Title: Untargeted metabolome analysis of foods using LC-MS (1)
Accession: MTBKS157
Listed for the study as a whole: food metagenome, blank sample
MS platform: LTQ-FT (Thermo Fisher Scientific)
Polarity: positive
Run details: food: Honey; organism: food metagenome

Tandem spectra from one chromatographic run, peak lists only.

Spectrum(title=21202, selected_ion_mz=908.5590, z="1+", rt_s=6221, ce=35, Mz=[891.351, 787.373, 841.619, 738.697, 349.216, 524.267, 772.012, 840.608, 329.394, 683.240, 743.328, 874.015, 878.758, 801.085], y=[100, 73, 43, 28, 23, 18, 16, 16, 13, 12, 9, 9, 9, 6])

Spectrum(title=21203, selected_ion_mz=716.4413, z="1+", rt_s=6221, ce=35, Mz=[699.298, 415.218, 644.252, 595.243, 567.103, 473.397, 225.065, 342.069, 355.077, 667.677, 601.837, 463.453, 655.329, 478.583], y=[100, 19, 17, 14, 14, 11, 9, 6, 5, 4, 4, 4, 3, 3])

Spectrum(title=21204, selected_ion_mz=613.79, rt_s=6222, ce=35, Mz=[596.320, 357.219, 359.057, 390.049, 307.380, 355.060, 410.417, 479.070, 284.226, 355.778, 482.291, 186.966, 546.791, 221.162], y=[100, 25, 21, 21, 20, 16, 15, 11, 11, 11, 10, 10, 9, 8])

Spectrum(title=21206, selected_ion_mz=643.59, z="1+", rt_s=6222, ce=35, Mz=[194.767, 241.913, 544.883, 386.162, 531.708, 565.414, 462.269, 611.722, 597.647, 393.316, 253.159, 371.036, 481.820, 446.353], y=[100, 68, 65, 59, 45, 41, 40, 39, 35, 28, 24, 21, 18, 14])

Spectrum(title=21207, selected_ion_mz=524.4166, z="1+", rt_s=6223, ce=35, Mz=[493.411, 507.583, 506.782, 479.353, 475.394, 301.028, 344.981, 188.928, 508.388, 488.808, 261.061, 391.231, 403.448, 352.387], y=[100, 68, 65, 20, 18, 15, 14, 12, 11, 10, 9, 9, 8, 6])

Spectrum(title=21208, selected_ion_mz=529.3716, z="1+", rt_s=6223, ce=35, Mz=[428.497, 366.145, 480.547, 321.324, 498.158, 309.275], y=[100, 85, 71, 62, 36, 26])

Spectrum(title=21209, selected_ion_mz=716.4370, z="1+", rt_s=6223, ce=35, Mz=[699.413, 698.609, 465.072, 579.812, 684.441, 461.512, 565.053, 267.094, 558.635, 667.836, 342.106, 594.879, 463.070, 475.332], y=[100, 28, 27, 23, 22, 18, 17, 16, 16, 13, 11, 11, 11, 10])

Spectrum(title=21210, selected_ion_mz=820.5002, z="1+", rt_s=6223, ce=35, Mz=[803.320, 699.411, 771.715, 595.310, 521.474, 574.447, 380.233, 593.730, 788.601, 356.853, 779.488, 329.169, 685.217], y=[100, 76, 23, 11, 10, 10, 9, 7, 7, 6, 5, 4, 4])

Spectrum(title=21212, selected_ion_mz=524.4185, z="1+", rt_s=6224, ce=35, Mz=[493.195, 507.091, 246.270, 301.042, 394.356, 457.210, 233.166, 449.528, 409.054, 465.022, 243.091, 421.174, 345.676, 270.044], y=[100, 91, 49, 43, 42, 27, 20, 17, 16, 14, 11, 11, 9, 6])

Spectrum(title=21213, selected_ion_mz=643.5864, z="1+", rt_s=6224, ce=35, Mz=[508.048, 594.458, 625.532, 237.281, 626.617, 612.356, 265.100, 446.001, 585.238, 221.035, 332.031, 548.434], y=[100, 92, 78, 62, 57, 38, 33, 22, 19, 19, 18, 12])

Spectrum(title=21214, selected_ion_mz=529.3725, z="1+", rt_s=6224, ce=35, Mz=[511.616, 512.218, 402.442, 164.096, 462.123, 441.164], y=[100, 99, 39, 39, 30, 25])

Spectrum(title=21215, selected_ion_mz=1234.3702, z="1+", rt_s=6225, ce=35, Mz=[670.402, 843.799, 1124.691], y=[100, 53, 28])

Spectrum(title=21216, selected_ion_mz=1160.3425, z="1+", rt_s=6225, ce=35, Mz=[712.541, 919.567, 886.013], y=[100, 27, 25])

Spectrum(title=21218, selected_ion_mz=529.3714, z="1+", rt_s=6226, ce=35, Mz=[273.061, 409.495, 367.326, 497.761, 291.129, 511.375], y=[100, 80, 58, 42, 28, 13])

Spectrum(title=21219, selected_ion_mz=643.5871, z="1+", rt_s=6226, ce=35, Mz=[625.269, 576.036, 508.138, 316.140, 270.078, 443.477, 372.386, 626.503, 362.091], y=[100, 34, 21, 15, 15, 10, 10, 7, 7])

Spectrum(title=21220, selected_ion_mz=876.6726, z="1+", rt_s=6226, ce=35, Mz=[455.156, 819.561, 846.979, 809.383, 859.172, 625.098, 827.483, 740.198, 417.253, 801.312, 762.518], y=[100, 87, 82, 69, 51, 48, 37, 35, 35, 32, 24])

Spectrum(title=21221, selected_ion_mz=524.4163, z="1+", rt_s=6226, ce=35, Mz=[494.222, 479.916, 437.146, 508.286, 380.413, 489.348, 300.229, 237.003, 256.949, 275.157, 255.219, 270.156, 477.576, 414.168], y=[100, 71, 63, 53, 45, 34, 30, 28, 22, 16, 13, 12, 10, 8])

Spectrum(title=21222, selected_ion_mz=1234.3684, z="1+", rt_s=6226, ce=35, Mz=[348.101, 937.970, 960.313, 897.909], y=[100, 42, 38, 8])

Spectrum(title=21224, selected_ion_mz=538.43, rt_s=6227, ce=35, Mz=[345.066, 448.217, 507.463, 277.106, 287.099, 370.744, 453.306, 314.933, 489.466, 189.057, 376.331, 297.107, 521.153, 257.261], y=[100, 29, 29, 25, 23, 23, 22, 18, 16, 13, 11, 6, 6, 4])

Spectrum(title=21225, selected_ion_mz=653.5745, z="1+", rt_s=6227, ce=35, Mz=[635.400, 389.465, 586.584, 200.881, 369.181, 461.421, 555.638, 401.286, 247.150, 518.455, 616.975, 351.376, 315.233, 648.148], y=[100, 85, 76, 70, 62, 61, 60, 59, 59, 53, 50, 48, 48, 47])

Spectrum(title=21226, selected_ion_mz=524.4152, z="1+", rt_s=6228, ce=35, Mz=[455.242, 507.371, 465.398, 291.241, 391.383, 358.037, 388.318], y=[100, 97, 68, 61, 45, 37, 25])

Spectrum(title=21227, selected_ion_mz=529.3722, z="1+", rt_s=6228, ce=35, Mz=[389.292, 487.302, 485.442, 229.023, 484.825, 441.330, 368.040, 319.245, 439.279], y=[100, 98, 72, 31, 27, 25, 19, 16, 14])

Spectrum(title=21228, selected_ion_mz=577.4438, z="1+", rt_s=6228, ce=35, Mz=[527.966, 559.841, 323.078, 237.816, 449.246, 546.626, 231.215, 501.531, 507.529, 479.559, 492.066], y=[100, 42, 32, 31, 25, 21, 20, 18, 16, 11, 9])

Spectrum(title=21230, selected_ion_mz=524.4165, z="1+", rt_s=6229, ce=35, Mz=[507.342, 508.345, 493.106, 494.341, 219.164], y=[100, 56, 46, 38, 21])

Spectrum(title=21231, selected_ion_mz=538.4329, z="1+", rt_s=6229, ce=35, Mz=[345.221, 507.076, 521.619, 474.728, 282.057, 313.037, 471.336, 507.703, 440.110, 445.449], y=[100, 21, 13, 7, 5, 5, 4, 4, 3, 3])

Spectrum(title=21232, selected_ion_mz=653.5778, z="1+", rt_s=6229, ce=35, Mz=[383.449, 635.859, 465.318, 191.166, 443.357, 217.033, 564.575, 597.683, 586.116, 583.516, 348.413, 369.451, 581.539, 618.401], y=[100, 51, 33, 30, 23, 22, 18, 16, 16, 15, 15, 14, 14, 12])

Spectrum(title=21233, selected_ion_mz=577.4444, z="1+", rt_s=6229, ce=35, Mz=[457.740, 559.670, 235.227, 533.327, 541.763], y=[100, 83, 57, 57, 37])

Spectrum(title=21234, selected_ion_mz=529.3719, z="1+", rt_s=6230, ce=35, Mz=[421.326, 441.144, 481.283, 401.251, 502.531, 415.348, 513.266, 435.410, 351.210, 205.067], y=[100, 89, 88, 60, 53, 48, 48, 45, 39, 36])

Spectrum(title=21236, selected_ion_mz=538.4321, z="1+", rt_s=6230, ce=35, Mz=[345.172, 507.142, 520.434, 410.143, 405.257, 493.469, 492.510, 516.469, 283.288, 315.161, 299.333, 521.317], y=[100, 35, 19, 12, 8, 6, 5, 4, 4, 4, 3, 3])

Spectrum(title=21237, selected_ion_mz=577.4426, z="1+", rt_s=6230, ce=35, Mz=[503.273, 304.976, 559.626, 532.265, 544.313, 541.206, 542.728, 510.421, 533.473, 546.267, 377.340, 528.478, 448.222, 531.618], y=[100, 78, 77, 76, 60, 60, 50, 47, 34, 30, 28, 26, 25, 24])
